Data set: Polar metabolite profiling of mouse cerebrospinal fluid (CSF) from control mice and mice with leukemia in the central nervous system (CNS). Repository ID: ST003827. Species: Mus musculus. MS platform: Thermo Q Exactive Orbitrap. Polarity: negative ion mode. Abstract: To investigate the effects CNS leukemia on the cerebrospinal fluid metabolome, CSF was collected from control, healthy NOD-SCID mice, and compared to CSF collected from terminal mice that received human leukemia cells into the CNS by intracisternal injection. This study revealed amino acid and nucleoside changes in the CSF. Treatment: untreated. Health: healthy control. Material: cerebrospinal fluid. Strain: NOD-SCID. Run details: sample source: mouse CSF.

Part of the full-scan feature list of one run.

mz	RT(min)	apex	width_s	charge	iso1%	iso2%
397.026	7.08	4.8e5	20	-	-	-
351.074	7.11	4.2e6	16	1	11	-
201.026	7.11	2.0e6	25	-	-	-
317.033	7.11	6.3e5	15	-	-	-
191.039	7.11	5.5e5	29	-	-	-
168.030	7.11	4.6e5	25	-	-	-
426.938	7.13	4.6e6	3	1	16	11
138.986	7.13	4.3e6	6	-	-	-
229.987	7.13	2.4e6	3	-	-	-
119.035	7.13	2.1e6	56	-	-	-
422.996	7.13	1.1e6	4	-	-	-
226.018	7.13	9.9e5	21	-	-	-
122.991	7.13	9.7e5	5	-	-	-
351.979	7.13	8.0e5	4	-	-	-
280.104	7.13	8.0e5	14	-	-	-
141.017	7.13	6.4e5	13	-	-	-
206.067	7.13	5.4e5	24	-	-	-
166.015	7.13	4.4e5	35	-	-	-
307.048	7.15	5.0e6	10	1	8	-
327.057	7.16	4.7e6	4	-	-	-
215.020	7.16	4.5e6	37	-	-	-
369.014	7.16	2.4e6	4	-	-	-
345.028	7.16	2.3e6	12	1	15	-
430.018	7.16	1.9e6	20	-	-	-
164.028	7.16	1.7e6	13	-	-	-
306.053	7.16	1.5e6	13	-	-	-
433.080	7.16	1.3e6	22	-	-	-
350.078	7.16	1.2e6	15	-	-	-
279.053	7.16	1.2e6	11	-	-	-
290.069	7.16	7.8e5	10	-	-	-
403.089	7.16	6.5e5	14	-	-	-
217.083	7.16	4.4e5	10	-	-	-
351.003	7.16	4.4e5	5	-	-	-
473.075	7.18	5.6e5	6	-	-	-
322.123	7.18	4.8e5	10	-	-	-
116.072	7.19	5.5e6	21	-	-	-
122.086	7.19	4.0e6	21	-	-	-
290.057	7.19	3.3e6	4	-	-	-
465.070	7.19	2.9e6	8	1	9	-
116.035	7.19	2.5e6	41	-	-	-
147.066	7.19	1.8e6	8	-	-	-
539.007	7.19	1.5e6	6	1	19	-
349.059	7.19	1.0e6	5	-	-	-
495.080	7.19	9.6e5	8	-	-	-
347.063	7.19	9.6e5	12	-	-	-
295.056	7.19	8.9e5	17	-	-	-
359.044	7.19	8.7e5	5	-	-	-
506.083	7.19	7.8e5	6	-	-	-
386.973	7.19	7.4e5	8	-	-	-
271.057	7.19	7.4e5	11	-	-	-
464.073	7.19	6.1e5	6	-	-	-
276.073	7.19	6.0e5	8	-	-	-
333.063	7.19	5.8e5	9	-	-	-
373.059	7.19	4.8e5	6	-	-	-
557.985	7.19	4.5e5	8	-	-	-
316.049	7.19	4.4e5	3	-	-	-
407.064	7.21	5.2e6	4	1	15	-
507.080	7.21	2.3e6	5	1	27	-
379.069	7.21	1.8e6	5	-	-	-
391.069	7.21	1.6e6	6	-	-	-
364.058	7.21	1.3e6	5	-	-	-
318.064	7.21	6.9e5	5	-	-	-
409.080	7.21	5.1e5	6	-	-	-
305.070	7.21	4.6e5	9	-	-	-
246.067	7.21	4.4e5	3	-	-	-
730.993	7.21	5.0e6	6	-	-	-
319.048	7.21	4.2e6	6	1	12	8
187.073	7.21	3.6e6	6	-	-	-
435.060	7.21	3.1e6	7	1	9	-
247.063	7.21	2.9e6	4	-	-	-
557.019	7.21	2.8e6	5	1	16	-
321.064	7.21	2.5e6	4	-	-	-
313.057	7.21	2.2e6	7	-	-	-
363.075	7.21	2.2e6	5	-	-	-
362.042	7.21	2.2e6	14	-	-	-
151.051	7.21	2.1e6	11	-	-	-
259.046	7.21	2.1e6	8	-	-	-
364.070	7.21	2.0e6	6	-	-	-
361.078	7.21	2.0e6	19	1	37	-
463.091	7.21	1.9e6	5	-	-	-
152.035	7.21	1.9e6	21	-	-	-
315.073	7.21	1.9e6	8	-	-	-
169.018	7.21	1.8e6	8	-	-	-
421.080	7.21	1.7e6	5	-	-	-
144.030	7.21	1.6e6	35	-	-	-
122.007	7.21	1.5e6	6	-	-	-
229.035	7.21	1.4e6	16	-	-	-
588.040	7.21	1.4e6	7	1	30	-
406.068	7.21	1.4e6	4	-	-	-
91.249	7.21	1.3e6	8	-	-	-
377.073	7.21	1.3e6	11	1	35	-
167.005	7.21	1.3e6	13	-	-	-
73.029	7.21	1.2e6	45	-	-	-
203.056	7.21	1.2e6	14	-	-	-
479.086	7.21	1.1e6	6	-	-	-
137.036	7.21	1.1e6	33	-	-	-
537.091	7.21	1.1e6	6	-	-	-
418.068	7.21	1.0e6	7	-	-	-
169.062	7.21	1.0e6	10	-	-	-
232.046	7.21	9.9e5	7	-	-	-
